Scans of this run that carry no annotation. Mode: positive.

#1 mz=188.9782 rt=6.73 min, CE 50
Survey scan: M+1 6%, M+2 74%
mz,intensity
156.3146,100
46.3248,94
76.1068,83

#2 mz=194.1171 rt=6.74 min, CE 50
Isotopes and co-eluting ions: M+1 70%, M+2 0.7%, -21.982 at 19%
mz,intensity
135.0440,100
194.1177,52
58.0650,31
107.0493,21
70.9696,7

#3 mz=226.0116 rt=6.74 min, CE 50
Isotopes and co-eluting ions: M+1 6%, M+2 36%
mz,intensity
65.7927,100
62.7330,100
201.8157,96
98.4910,95
77.3475,93
117.4850,93
56.1624,91
55.3959,91
50.8406,90
83.2265,88
67.0178,87
188.3098,84

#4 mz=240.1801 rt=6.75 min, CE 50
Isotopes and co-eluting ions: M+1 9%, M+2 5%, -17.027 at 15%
mz,intensity
83.4851,100
78.2748,93
195.8728,92
83.6837,92

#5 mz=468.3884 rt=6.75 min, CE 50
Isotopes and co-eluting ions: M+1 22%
mz,intensity
255.6322,100
165.3974,94
94.7842,94
79.7784,87

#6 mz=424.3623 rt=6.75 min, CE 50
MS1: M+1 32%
mz,intensity
54.1616,100
100.5799,96
251.4891,95
85.5113,93
188.9001,91
140.6507,89
58.9956,88
127.4823,86
240.0286,85
195.6854,82

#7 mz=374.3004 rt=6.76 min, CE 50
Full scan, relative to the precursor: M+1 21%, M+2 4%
mz,intensity
75.2807,100
55.8007,99
209.9432,89

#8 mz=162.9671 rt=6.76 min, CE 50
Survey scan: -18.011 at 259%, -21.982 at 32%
mz,intensity
148.2133,100
66.2299,92
147.3089,89
43.5887,83
131.0705,82

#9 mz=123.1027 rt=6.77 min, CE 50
mz,intensity
76.0941,100
59.0675,16
123.1031,4
80.0494,3
40.0337,1

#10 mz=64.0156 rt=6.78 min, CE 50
mz,intensity
49.0335,100
50.3783,83
59.6838,82
49.3043,81

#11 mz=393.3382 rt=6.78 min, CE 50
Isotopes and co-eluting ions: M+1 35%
mz,intensity
322.2527,100
250.1557,22
155.0462,17
244.9186,16
225.0432,13

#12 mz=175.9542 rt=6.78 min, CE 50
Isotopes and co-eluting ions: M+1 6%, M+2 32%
mz,intensity
49.9494,100
80.4720,91
100.2675,81
54.6593,77
171.7881,75
70.5869,75
63.5108,74

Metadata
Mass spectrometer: Thermo Orbitrap Exploris 240
Run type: blank
Project: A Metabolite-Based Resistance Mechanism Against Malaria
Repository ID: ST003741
